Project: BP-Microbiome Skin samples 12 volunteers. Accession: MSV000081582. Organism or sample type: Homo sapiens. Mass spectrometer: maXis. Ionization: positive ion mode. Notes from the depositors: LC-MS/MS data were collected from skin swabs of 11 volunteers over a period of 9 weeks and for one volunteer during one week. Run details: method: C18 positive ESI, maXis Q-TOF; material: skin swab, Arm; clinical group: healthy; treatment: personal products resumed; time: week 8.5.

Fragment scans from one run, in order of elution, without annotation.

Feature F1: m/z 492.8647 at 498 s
173.153 <100>, 233.175 <65>, 115.110 <62>, 117.089 <50>, 270.714 <43>
117.114 <42>, 301.211 <41>, 215.150 <40>, 214.155 <39>, 101.096 <38>
476.364 <38>, 299.244 <36>, 220.926 <35>, 330.228 <34>, 445.299 <34>
484.368 <32>, 185.145 <32>, 286.847 <31>

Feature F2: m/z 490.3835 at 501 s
173.153 <100>, 214.155 <86>, 115.111 <81>, 429.278 <46>, 270.220 <43>
194.143 <36>, 243.174 <36>, 289.239 <36>, 76.076 <34>, 117.094 <34>
204.163 <33>, 185.135 <33>, 254.197 <33>, 272.198 <33>, 465.794 <33>
290.245 <32>, 81.033 <32>, 111.044 <32>

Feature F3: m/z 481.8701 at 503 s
117.093 <100>, 173.154 <51>, 232.190 <47>, 243.178 <42>, 212.174 <38>
157.093 <36>, 141.166 <36>, 292.225 <33>, 478.828 <33>, 255.216 <32>
115.112 <31>, 461.376 <31>, 435.366 <29>, 128.103 <28>, 101.099 <27>
233.174 <27>, 423.345 <27>, 97.064 <26>

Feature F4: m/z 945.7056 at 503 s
173.157 <100>, 115.111 <66>, 231.193 <40>, 101.093 <35>, 189.143 <35>
801.470 <35>, 247.188 <34>, 577.457 <34>, 369.200 <33>, 291.220 <33>
637.405 <33>, 465.334 <32>, 469.766 <32>, 810.257 <32>, 825.899 <31>
132.981 <30>, 901.314 <30>, 621.430 <30>

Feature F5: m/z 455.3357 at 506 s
455.332 <100>, 185.895 <17>, 403.291 <15>, 353.192 <14>, 123.930 <14>
209.187 <14>, 219.929 <13>, 437.332 <13>, 409.789 <12>, 218.925 <12>
331.171 <12>, 285.804 <12>, 249.255 <12>, 314.845 <11>, 407.334 <11>
254.828 <11>, 284.817 <11>, 185.137 <11>

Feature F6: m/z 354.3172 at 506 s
234.235 <100>, 310.153 <81>, 331.305 <81>, 238.861 <74>, 354.322 <72>
314.298 <67>, 97.103 <64>, 216.926 <64>, 311.162 <64>, 334.272 <61>
77.004 <58>, 332.298 <58>, 226.965 <53>, 349.292 <47>, 233.970 <43>
318.772 <39>, 312.264 <35>, 332.015 <21>

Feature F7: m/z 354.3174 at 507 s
354.319 <100>, 121.067 <50>, 178.141 <43>, 331.308 <43>, 103.075 <41>
227.119 <41>, 216.920 <40>, 232.106 <38>, 120.958 <36>, 152.005 <35>
131.087 <34>, 286.836 <34>, 332.332 <34>, 333.309 <19>, 135.089 <17>
279.989 <5>

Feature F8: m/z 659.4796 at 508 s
659.475 <100>, 133.086 <33>, 89.058 <23>, 177.113 <21>, 653.449 <20>
377.209 <19>, 457.281 <17>, 102.897 <16>, 408.840 <16>, 392.754 <14>
339.713 <14>, 651.477 <14>, 372.714 <13>, 383.768 <13>, 657.429 <13>
147.034 <13>, 188.102 <13>, 393.199 <13>

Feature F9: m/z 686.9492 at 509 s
686.948 <100>, 684.473 <54>, 133.088 <49>, 684.981 <41>, 398.241 <34>
455.328 <33>, 389.228 <31>, 166.091 <31>, 684.119 <30>, 273.179 <30>
199.119 <29>, 676.459 <29>, 227.144 <29>, 208.108 <27>, 391.348 <26>
445.288 <26>, 121.100 <26>, 255.142 <26>

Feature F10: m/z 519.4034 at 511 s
115.112 <100>, 231.194 <87>, 243.172 <63>, 173.154 <57>, 233.169 <54>
117.090 <40>, 185.132 <36>, 272.191 <34>, 175.132 <32>, 486.361 <30>
513.359 <26>, 445.294 <25>, 191.166 <25>, 511.433 <25>, 366.294 <24>
349.253 <24>, 513.864 <24>, 510.901 <23>

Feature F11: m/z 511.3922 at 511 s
117.092 <100>, 115.112 <64>, 175.130 <60>, 173.155 <52>, 185.135 <50>
233.178 <45>, 214.155 <42>, 116.113 <38>, 117.110 <34>, 161.108 <31>
101.095 <30>, 440.898 <29>, 81.030 <27>, 166.122 <27>, 171.989 <26>
381.303 <26>, 261.215 <24>, 199.169 <24>

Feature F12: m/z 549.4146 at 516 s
133.086 <100>, 540.902 <74>, 541.408 <61>, 543.381 <54>, 89.061 <49>
543.881 <41>, 298.173 <36>, 355.790 <30>, 177.114 <29>, 549.419 <28>
210.117 <26>, 541.902 <23>, 179.138 <22>, 169.199 <21>, 124.082 <20>
287.170 <20>, 406.755 <20>, 331.206 <20>
